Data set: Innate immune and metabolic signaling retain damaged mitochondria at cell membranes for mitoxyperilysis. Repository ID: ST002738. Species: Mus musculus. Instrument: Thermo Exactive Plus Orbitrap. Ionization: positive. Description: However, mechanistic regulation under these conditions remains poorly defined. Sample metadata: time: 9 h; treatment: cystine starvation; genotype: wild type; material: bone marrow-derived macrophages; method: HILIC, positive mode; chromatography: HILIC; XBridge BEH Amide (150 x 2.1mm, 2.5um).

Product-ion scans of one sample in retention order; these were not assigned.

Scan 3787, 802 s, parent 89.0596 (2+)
54.2194[0.04]
58.0290[0.04]
69.9404[0.03]
70.3926[0.03]
72.0444[0.08]
72.0636[0.04]
72.0808[0.15]
72.9371[0.16]
74.9977[0.15]
75.4961[0.05]
77.9988[0.06]
84.0028[0.06]
87.0040[0.43]
89.0597[1.00]
90.9478[0.05]
91.6226[0.04]
100.5287[0.04]
108.9584[0.13]

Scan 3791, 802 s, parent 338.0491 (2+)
71.0371[1.00]
73.0341[0.25]
91.6214[0.24]
91.6238[0.16]
94.2819[0.13]
95.3252[0.15]
125.7788[0.13]
154.0864[0.21]
155.0899[0.26]
177.0434[0.20]
179.0405[0.20]
182.0816[0.19]
183.0858[0.16]
201.0986[0.15]
232.2311[0.18]
262.6607[0.14]
263.6162[0.15]
303.0515[0.14]

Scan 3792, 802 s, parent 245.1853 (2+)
69.0700[0.04]
86.0964[1.00]
132.1020[0.02]

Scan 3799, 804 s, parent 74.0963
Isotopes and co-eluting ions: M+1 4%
74.0601[0.03]
74.0964[1.00]

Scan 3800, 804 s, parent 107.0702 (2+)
52.8642[0.03]
63.0443[0.04]
68.5345[0.02]
75.7410[0.03]
86.6007[0.03]
89.0597[1.00]
91.6229[0.05]
107.0704[0.04]
117.1245[0.03]

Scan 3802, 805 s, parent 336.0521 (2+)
56.0498[0.32]
61.0109[0.06]
71.0371[0.12]
72.0809[0.04]
86.0964[0.27]
91.6223[0.06]
101.0710[0.05]
104.0528[0.68]
120.0808[0.62]
137.6080[0.03]
146.0601[0.05]
166.4807[0.03]
188.0706[1.00]
201.6015[0.03]
205.0972[0.20]
217.1341[0.03]
226.6389[0.03]
266.9534[0.03]

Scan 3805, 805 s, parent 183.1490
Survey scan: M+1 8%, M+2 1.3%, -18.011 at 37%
138.1278[1.00]
183.1492[0.08]

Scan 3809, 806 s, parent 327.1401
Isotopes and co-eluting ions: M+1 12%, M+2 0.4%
59.0606[1.00]
137.0459[0.04]

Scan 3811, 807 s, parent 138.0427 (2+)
95.0434[0.03]
111.0382[0.04]
120.0387[0.04]
138.0431[1.00]

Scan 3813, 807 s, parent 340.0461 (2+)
59.0607[0.19]
71.0371[0.46]
72.0808[0.22]
73.0340[0.27]
74.0964[1.00]
77.8397[0.12]
91.6227[0.18]
104.6219[0.14]
111.1646[0.12]
113.0598[0.15]
120.1109[0.13]
194.3112[0.12]
221.1518[0.12]
221.3877[0.12]
225.8883[0.12]
264.5454[0.13]
265.3761[0.14]
306.7770[0.13]

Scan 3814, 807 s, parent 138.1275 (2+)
95.0434[0.12]
111.0382[0.19]
120.0386[0.19]
138.1277[1.00]

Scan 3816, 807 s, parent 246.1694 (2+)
57.0702[0.03]
60.0810[0.08]
69.0700[0.02]
70.0733[0.01]
73.0648[0.01]
85.0284[1.00]
85.0648[0.02]
86.0964[0.43]
87.0998[0.28]
144.1019[0.03]
187.0965[0.13]
246.1697[0.11]

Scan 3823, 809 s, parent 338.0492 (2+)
56.0498[0.12]
71.0371[1.00]
72.0806[0.13]
91.6229[0.13]
120.0111[0.12]
120.0654[0.12]
125.1504[0.12]
173.5963[0.14]
177.0434[0.23]
182.0812[0.26]
183.0848[0.27]
188.0707[0.20]
238.1293[0.13]
246.4258[0.11]
253.7505[0.16]
256.2635[0.16]
266.9263[0.16]
308.9369[0.23]

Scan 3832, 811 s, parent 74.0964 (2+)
74.0601[0.02]
74.0964[1.00]

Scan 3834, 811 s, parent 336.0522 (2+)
56.0498[0.24]
61.0109[0.04]
71.0371[0.05]
86.0965[0.45]
104.0528[0.41]
120.0808[1.00]
130.0652[0.18]
132.0808[0.21]
143.1183[0.12]
144.0810[0.05]
159.0918[0.96]
166.0862[0.03]
170.0601[0.54]
188.0707[0.51]
189.1233[0.04]
205.0976[0.12]
233.1651[0.05]
319.1100[0.03]

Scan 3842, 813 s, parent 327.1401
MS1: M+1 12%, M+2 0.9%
59.0607[1.00]
137.0459[0.03]

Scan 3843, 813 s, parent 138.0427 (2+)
95.0434[0.03]
111.0383[0.05]
120.0386[0.04]
138.0431[1.00]

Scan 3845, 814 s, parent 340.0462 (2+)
59.0606[0.06]
71.0371[0.02]
72.0808[1.00]
73.0341[0.02]
74.0963[0.07]
111.0629[0.01]
118.5962[0.01]
119.2173[0.01]
137.0460[0.36]
190.1435[0.01]
238.7726[0.01]
250.1863[0.01]
269.3339[0.01]
285.7211[0.01]
318.7284[0.01]

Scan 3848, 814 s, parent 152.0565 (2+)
109.0509[0.01]
110.0349[0.02]
128.0454[0.02]
135.0301[0.04]
152.0567[1.00]

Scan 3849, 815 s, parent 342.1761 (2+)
70.0652[0.03]
74.0964[1.00]
137.0459[0.28]
183.1492[0.01]

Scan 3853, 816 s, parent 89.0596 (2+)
58.0291[0.03]
65.7183[0.02]
68.3564[0.02]
72.0444[0.04]
72.0808[0.13]
72.9372[0.05]
74.3104[0.02]
74.9976[0.11]
75.4962[0.03]
75.5337[0.02]
83.7136[0.02]
84.5014[0.05]
87.0041[0.40]
89.0597[1.00]
90.9271[0.02]
90.9478[0.11]
91.6224[0.03]
108.9585[0.06]

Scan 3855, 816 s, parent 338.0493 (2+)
57.9725[0.10]
58.0654[0.14]
71.0371[1.00]
73.0342[0.16]
91.6213[0.13]
132.0806[0.10]
148.7293[0.11]
154.0865[0.16]
159.0919[0.44]
170.0602[0.14]
177.0432[0.10]
182.0815[0.16]
183.0846[0.18]
204.1846[0.11]
208.3833[0.11]
242.5837[0.10]
243.4792[0.11]
308.9360[0.11]

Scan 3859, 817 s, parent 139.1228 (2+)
68.9972[0.08]
70.0652[0.02]
79.0542[0.01]
81.0698[0.01]
84.0807[0.02]
94.0652[0.02]
96.0808[0.15]
97.0760[0.10]
98.0965[0.08]
110.0838[0.01]
111.0076[0.05]
111.0917[0.13]
112.0391[0.01]
119.0352[0.01]
121.0419[0.01]
122.0965[0.07]
124.0994[0.02]
139.1230[1.00]

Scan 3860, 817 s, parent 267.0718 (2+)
73.0285[0.02]
103.0390[0.02]
131.0339[0.02]
137.0459[1.00]

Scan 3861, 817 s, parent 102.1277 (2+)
55.0545[0.01]
57.0702[0.05]
58.0654[0.05]
58.0735[0.02]
60.0446[0.01]
60.0559[0.01]
60.0810[0.01]
72.0808[0.02]
74.0601[0.01]
74.0964[0.12]
102.1277[1.00]

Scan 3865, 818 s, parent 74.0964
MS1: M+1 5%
57.0450[0.02]
74.0965[1.00]

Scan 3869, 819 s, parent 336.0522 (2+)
56.0497[0.05]
71.0371[0.06]
86.0964[0.26]
104.0529[0.14]
120.0808[0.36]
130.0653[0.15]
132.0810[0.20]
143.1179[0.16]
144.0808[0.13]
159.0586[0.02]
159.0918[1.00]
166.0862[0.02]
170.0601[0.43]
177.1025[0.10]
188.0710[0.02]
233.1652[0.03]
243.1131[0.02]
319.1107[0.03]

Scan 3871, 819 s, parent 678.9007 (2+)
96.0444[0.05]
97.0284[0.03]
98.0601[0.05]
121.0284[0.10]
126.0550[0.31]
138.0550[0.19]
144.0656[0.23]
167.0340[0.09]
168.0656[0.07]
179.0338[0.03]
186.0761[0.20]
197.0445[0.07]
204.0867[0.15]
252.2684[0.10]
264.2682[1.00]
265.2717[0.08]
274.0919[0.08]
282.2788[0.13]

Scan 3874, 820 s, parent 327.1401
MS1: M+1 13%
59.0607[1.00]
137.0459[0.04]

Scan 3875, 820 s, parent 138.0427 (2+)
95.0432[0.03]
111.0383[0.05]
120.0386[0.04]
138.0431[1.00]

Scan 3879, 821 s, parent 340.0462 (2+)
54.6309[0.15]
54.9794[0.13]
58.1670[0.15]
59.0606[0.21]
59.4634[0.13]
64.8721[0.16]
68.5514[0.14]
70.2425[0.16]
71.0371[1.00]
71.8928[0.15]
72.0808[0.20]
73.0341[0.40]
95.2435[0.17]
139.0390[0.18]
165.1527[0.19]
177.0432[0.21]

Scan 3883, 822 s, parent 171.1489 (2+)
55.0546[0.05]
58.0654[0.05]
69.0699[0.01]
72.0444[0.50]
72.0809[0.03]
83.0855[0.15]
86.0964[0.07]
88.9079[0.02]
89.0709[0.77]
129.9345[0.03]
147.9450[0.06]
153.0910[0.01]
171.1492[1.00]

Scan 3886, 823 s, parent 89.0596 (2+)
50.4362[0.02]
55.2069[0.02]
55.9347[0.02]
60.2438[0.02]
69.4007[0.03]
72.0444[0.13]
72.9371[0.19]
74.9976[0.13]
77.9987[0.05]
86.5055[0.03]
87.0041[0.49]
89.0597[1.00]
90.9476[0.14]
91.6231[0.04]
96.0094[0.10]
99.9481[0.04]
104.9560[0.02]
108.9583[0.17]

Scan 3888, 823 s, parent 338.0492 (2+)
62.9081[0.09]
71.0371[1.00]
73.0341[0.38]
91.6227[0.15]
129.0253[0.10]
146.2958[0.11]
219.3804[0.10]
227.4307[0.09]
233.0970[0.10]
243.9609[0.10]
246.7393[0.10]
256.2629[0.14]
266.9248[0.11]
298.8826[0.09]
306.8463[0.10]
308.9360[0.18]
315.8760[0.12]
347.4068[0.10]

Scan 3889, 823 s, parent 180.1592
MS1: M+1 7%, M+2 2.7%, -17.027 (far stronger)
52.0639[0.09]
72.9354[0.12]
137.1075[1.00]

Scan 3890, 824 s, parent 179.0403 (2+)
91.6211[0.81]
91.6241[0.31]
96.8961[0.16]
119.0855[0.55]
121.0646[0.13]
123.0807[0.14]
135.0809[0.13]
136.1122[0.16]
137.0458[0.20]
137.0960[0.18]
137.9229[0.64]
138.0430[0.13]
138.0493[0.23]
152.6658[0.12]
155.9334[1.00]
161.0962[0.48]
161.1331[0.16]
164.0404[0.14]

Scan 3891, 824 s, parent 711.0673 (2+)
52.0874[0.01]
71.0371[0.15]
73.0342[0.01]
88.0636[0.07]
177.0436[1.00]
179.0406[0.63]
181.0378[0.05]
230.0472[0.01]
264.2680[0.02]
283.0500[0.13]
285.0468[0.17]
287.0440[0.02]
336.0520[0.02]
338.0502[0.05]

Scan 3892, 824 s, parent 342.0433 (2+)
53.0105[0.18]
53.8058[0.22]
68.4095[0.19]
70.0652[1.00]
73.0341[0.36]
74.0965[0.26]
86.0964[0.36]
95.9000[0.20]
99.0390[0.21]
113.2846[0.18]
148.0394[0.25]
151.4193[0.20]
183.1494[0.37]
222.2714[0.20]
245.1685[0.21]
246.1980[0.22]
265.4500[0.22]
327.7263[0.23]

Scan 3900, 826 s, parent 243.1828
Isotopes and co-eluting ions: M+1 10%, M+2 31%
104.1070[1.00]
225.1638[0.01]

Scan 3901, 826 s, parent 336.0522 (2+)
71.0371[0.12]
71.5548[0.02]
72.0808[0.13]
86.0965[0.57]
91.6236[0.04]
91.8214[0.02]
120.0809[1.00]
129.6944[0.02]
143.1181[0.09]
159.0918[0.11]
170.0602[0.02]
177.1025[0.10]
206.2457[0.02]
223.1078[0.03]
233.1648[0.07]
314.9412[0.02]
316.6624[0.02]
348.5477[0.03]

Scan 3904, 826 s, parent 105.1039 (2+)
58.0654[0.08]
59.0687[0.09]
60.0810[0.70]
61.0844[1.00]

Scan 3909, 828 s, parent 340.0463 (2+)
71.0371[0.97]
73.0341[1.00]
78.2497[0.19]
119.4959[0.18]
120.6755[0.19]
122.8812[0.22]
127.2936[0.21]
152.5202[0.19]
168.7465[0.18]
175.5375[0.20]
178.1314[0.19]
179.0402[0.28]
181.8103[0.17]
199.4288[0.18]
222.9835[0.20]
263.7688[0.21]
266.3439[0.26]
307.3125[0.23]

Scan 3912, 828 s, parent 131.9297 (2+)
62.9293[0.03]
72.0808[0.03]
86.0058[0.01]
86.0964[0.02]
88.0043[0.01]
88.0757[0.01]
90.9032[1.00]
108.9138[0.21]
118.9095[0.01]
121.9661[0.03]
126.9244[0.06]
131.9298[0.12]
149.9404[0.23]

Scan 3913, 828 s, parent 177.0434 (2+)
59.0494[0.12]
94.8987[0.09]
97.6121[0.03]
111.1280[0.03]
112.9097[0.05]
116.9720[0.04]
118.5174[0.04]
118.9672[0.03]
131.0857[0.05]
135.1171[0.03]
135.9264[0.64]
149.0237[0.05]
149.0962[0.03]
153.9367[1.00]
155.4330[0.03]
159.0805[0.06]
159.1169[0.06]
171.9476[0.17]

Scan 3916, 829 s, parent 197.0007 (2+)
55.9347[0.02]
70.9579[0.13]
72.9372[0.05]
80.9479[0.06]
88.9686[0.05]
95.0854[0.01]
109.1012[0.01]
111.9844[0.76]
113.9637[0.03]
114.9477[0.03]
123.1170[0.01]
129.9951[0.24]
131.9742[0.01]
132.9583[0.73]
150.9689[1.00]
155.9743[0.93]
168.9796[0.02]
173.9849[0.77]

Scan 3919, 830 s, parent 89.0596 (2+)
58.6624[0.02]
72.0444[0.05]
72.9353[0.03]
72.9371[0.18]
74.9976[0.04]
76.7824[0.03]
77.9988[0.06]
86.5056[0.04]
87.0041[0.62]
89.0597[1.00]
90.9478[0.13]
91.6201[0.03]
91.6228[0.13]
92.1401[0.02]
96.0092[0.06]
97.5732[0.03]
104.6445[0.02]
108.9583[0.15]

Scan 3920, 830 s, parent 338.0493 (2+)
62.0957[0.12]
71.0372[1.00]
73.0341[0.48]
103.5558[0.15]
103.9443[0.12]
161.4003[0.11]
162.5303[0.11]
177.0437[0.15]
179.0408[0.15]
182.7448[0.14]
213.8020[0.13]
223.3426[0.14]
255.2838[0.13]
256.2635[0.15]
260.2112[0.14]
308.9369[0.23]
318.2862[0.16]
330.2874[0.12]

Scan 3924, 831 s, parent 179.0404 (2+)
59.0495[0.10]
95.0855[0.13]
96.8963[0.18]
115.0405[0.09]
115.3124[0.10]
118.9674[0.11]
119.0855[0.13]
121.1012[0.14]
123.0804[0.10]
133.1012[0.16]
137.0959[0.11]
137.9228[0.63]
140.1496[0.09]
155.9336[1.00]
161.0965[0.19]
164.0403[0.19]
167.1771[0.09]
177.2168[0.09]

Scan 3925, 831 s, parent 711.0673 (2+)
52.0873[0.01]
71.0371[0.13]
73.0341[0.02]
88.0637[0.07]
90.0606[0.01]
91.6224[0.03]
177.0436[1.00]
179.0406[0.70]
181.0378[0.06]
230.0461[0.01]
232.0434[0.01]
283.0495[0.11]
285.0465[0.16]
287.0442[0.03]
336.0525[0.03]
338.0499[0.05]

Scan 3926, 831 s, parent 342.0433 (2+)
51.9480[0.41]
56.5253[0.41]
60.0312[0.42]
64.5731[0.44]
68.0891[0.41]
71.0370[1.00]
72.9963[0.46]
73.0341[0.99]
73.6765[0.42]
86.0963[0.60]
103.5331[0.48]
148.6076[0.45]
168.3354[0.59]
176.1259[0.47]
177.0107[0.50]
227.3314[0.53]
270.7859[0.52]
314.1543[0.58]

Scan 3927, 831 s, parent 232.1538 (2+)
60.0811[0.10]
71.0492[0.01]
85.0284[1.00]
144.1020[0.02]
173.0810[0.14]
174.1277[0.02]
232.1542[0.14]

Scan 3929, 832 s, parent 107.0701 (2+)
59.9326[0.02]
63.0443[0.07]
63.3478[0.02]
63.6280[0.02]
64.9141[0.03]
65.3756[0.03]
66.4702[0.02]
67.0373[0.02]
68.2495[0.02]
85.0135[0.02]
86.8679[0.02]
89.0597[1.00]
91.0541[0.03]
95.0421[0.03]
100.2023[0.03]
107.0704[0.05]

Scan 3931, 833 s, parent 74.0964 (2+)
74.0601[0.06]
74.0964[1.00]

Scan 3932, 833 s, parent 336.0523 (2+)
61.2521[0.02]
71.0371[0.11]
72.0808[0.07]
86.0964[1.00]
89.6457[0.02]
91.6215[0.08]
119.4342[0.02]
120.0808[0.87]
129.5313[0.02]
143.1179[0.14]
166.0867[0.02]
180.4142[0.02]
219.1492[0.03]
223.1077[0.14]
228.8362[0.02]
232.2101[0.02]
233.1645[0.10]
253.1726[0.02]

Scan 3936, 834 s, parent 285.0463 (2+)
57.0701[0.31]
69.0699[0.93]
71.0370[0.27]
81.0699[0.74]
83.0854[0.34]
91.6207[0.34]
91.6236[0.47]
95.0855[1.00]
97.1013[0.24]
109.1009[0.49]
113.0960[0.20]
133.1009[0.21]
137.0459[0.61]
197.1326[0.21]
211.1484[0.25]
217.1950[0.28]
225.2207[0.25]
267.2097[0.25]

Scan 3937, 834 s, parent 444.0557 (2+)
52.0872[0.02]
71.0372[0.31]
73.0342[0.02]
80.9479[0.03]
88.0636[0.09]
103.9783[0.02]
132.7697[0.02]
172.7893[0.02]
177.0435[1.00]
179.0406[0.72]
191.4538[0.02]
198.7460[0.03]
244.3930[0.02]
262.8544[0.03]
331.7590[0.02]
375.9654[0.02]
376.0871[0.02]
439.0379[0.02]

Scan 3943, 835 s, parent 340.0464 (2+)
58.3735[0.13]
65.1517[0.13]
71.0370[1.00]
73.0341[0.72]
91.6227[0.18]
110.6927[0.13]
117.4281[0.14]
155.6306[0.14]
165.0142[0.14]
165.4586[0.16]
176.3693[0.15]
179.0407[0.22]
180.9934[0.13]
203.4785[0.15]
205.6316[0.15]
222.2047[0.15]
241.0784[0.16]
354.4591[0.15]

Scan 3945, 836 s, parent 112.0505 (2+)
69.0448[0.03]
94.0400[0.01]
95.0240[0.09]
112.0505[1.00]

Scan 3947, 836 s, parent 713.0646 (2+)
52.0873[0.03]
71.0371[0.17]
73.0342[0.06]
88.0636[0.11]
90.0607[0.03]
105.0904[0.01]
177.0436[0.89]
179.0406[1.00]
181.0377[0.21]
232.0435[0.01]
283.0502[0.07]
285.0467[0.19]
287.0434[0.10]
289.0411[0.01]
336.0532[0.01]
338.0499[0.08]
340.0467[0.06]

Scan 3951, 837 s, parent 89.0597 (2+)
55.9347[0.03]
57.0144[0.03]
71.0686[0.04]
72.0445[0.09]
72.0808[0.16]
72.9371[0.18]
74.9975[0.04]
75.4961[0.03]
86.5056[0.05]
87.0041[0.53]
89.0597[1.00]
90.8829[0.03]
90.9477[0.16]
96.0094[0.05]
97.9773[0.03]
102.7349[0.03]
104.4703[0.03]
108.9582[0.12]

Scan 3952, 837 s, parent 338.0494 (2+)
59.1755[0.10]
60.7145[0.09]
62.3944[0.10]
71.0372[1.00]
71.4814[0.12]
71.5056[0.10]
73.0341[0.29]
76.6600[0.10]
87.5375[0.10]
98.1052[0.11]
132.2232[0.13]
183.0846[0.29]
188.0882[0.13]
226.0397[0.14]
289.7149[0.17]
308.9737[0.17]
326.2352[0.15]
336.4963[0.14]

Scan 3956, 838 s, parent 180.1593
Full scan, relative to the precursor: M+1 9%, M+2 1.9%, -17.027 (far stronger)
78.1037[0.11]
102.1166[0.12]
137.1074[1.00]

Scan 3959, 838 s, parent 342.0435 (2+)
51.6200[0.48]
71.0371[0.64]
71.6529[0.44]
73.0341[1.00]
76.9566[0.47]
79.9095[0.46]
85.0275[0.50]
86.0965[0.80]
89.1303[0.50]
91.6222[0.57]
118.3633[0.50]
133.3215[0.51]
152.3165[0.49]
168.6571[0.52]
186.0628[0.53]
197.4367[0.50]
286.2199[0.64]
348.8101[0.63]

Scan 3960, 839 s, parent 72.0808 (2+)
55.0546[0.06]
56.0498[0.02]
57.0576[0.04]
70.0652[0.07]
72.0809[1.00]

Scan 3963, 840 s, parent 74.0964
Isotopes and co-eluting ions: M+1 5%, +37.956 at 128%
74.0601[0.03]
74.0965[1.00]

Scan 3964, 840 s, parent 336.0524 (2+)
69.0700[0.04]
71.0371[0.05]
72.0808[0.07]
86.0964[0.94]
92.1342[0.01]
120.0808[1.00]
136.0757[0.17]
166.0861[0.02]
177.0434[0.02]
189.1241[0.01]
219.1493[0.06]
223.1076[0.14]
233.1649[0.04]

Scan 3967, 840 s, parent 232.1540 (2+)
60.0810[0.09]
71.0492[0.01]
85.0284[1.00]
144.1020[0.02]
173.0809[0.13]
174.1279[0.01]
232.1542[0.15]

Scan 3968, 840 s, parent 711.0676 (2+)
52.0873[0.02]
71.0371[0.13]
73.0342[0.02]
88.0635[0.07]
177.0436[1.00]
179.0406[0.67]
181.0374[0.06]
230.0468[0.01]
232.0441[0.01]
283.0497[0.11]
285.0465[0.18]
287.0435[0.04]
336.0532[0.04]
338.0496[0.06]

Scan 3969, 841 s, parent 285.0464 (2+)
57.0702[0.37]
67.0544[0.14]
69.0700[0.75]
71.0372[0.23]
71.0856[0.16]
81.0699[0.23]
83.0855[0.21]
91.6229[1.00]
95.0855[0.64]
97.1013[0.19]
109.1012[0.51]
123.1172[0.17]
135.1172[0.12]
136.0619[0.13]
137.0458[0.19]
156.1385[0.12]
225.1635[0.16]
267.2115[0.13]

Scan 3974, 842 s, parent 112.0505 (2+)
69.0448[0.03]
94.0400[0.01]
95.0240[0.08]
112.0505[1.00]

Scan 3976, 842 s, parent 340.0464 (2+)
66.3337[0.15]
71.0371[1.00]
73.0340[0.66]
77.6794[0.17]
78.9283[0.15]
84.2093[0.15]
91.6231[0.26]
94.5938[0.15]
130.0652[0.35]
140.4537[0.16]
150.3360[0.16]
172.2684[0.16]
179.0406[0.23]
181.9546[0.16]
209.0796[0.17]
228.6721[0.15]
253.5496[0.16]
306.4451[0.17]

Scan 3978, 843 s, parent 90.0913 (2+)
57.0576[0.01]
58.9771[0.01]
70.0652[0.06]
72.0808[1.00]
90.0914[0.65]

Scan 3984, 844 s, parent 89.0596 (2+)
53.9166[0.02]
62.8188[0.03]
68.2304[0.02]
68.7087[0.02]
71.0687[0.05]
71.6639[0.02]
72.0445[0.05]
72.0808[0.13]
72.9371[0.06]
74.9977[0.06]
75.4961[0.04]
77.9987[0.04]
87.0041[0.25]
89.0597[1.00]
90.9477[0.10]
96.0094[0.04]
106.4797[0.03]
108.9583[0.05]

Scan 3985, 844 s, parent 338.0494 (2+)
58.0655[0.10]
71.0371[0.94]
73.0342[0.37]
100.4433[0.10]
102.5867[0.09]
130.0653[1.00]
143.0734[0.13]
154.0864[0.13]
155.0898[0.16]
179.0403[0.09]
183.0850[0.41]
197.7545[0.10]
217.0273[0.10]
275.8455[0.09]
279.0293[0.12]
285.0740[0.10]
293.2298[0.10]
364.4454[0.11]
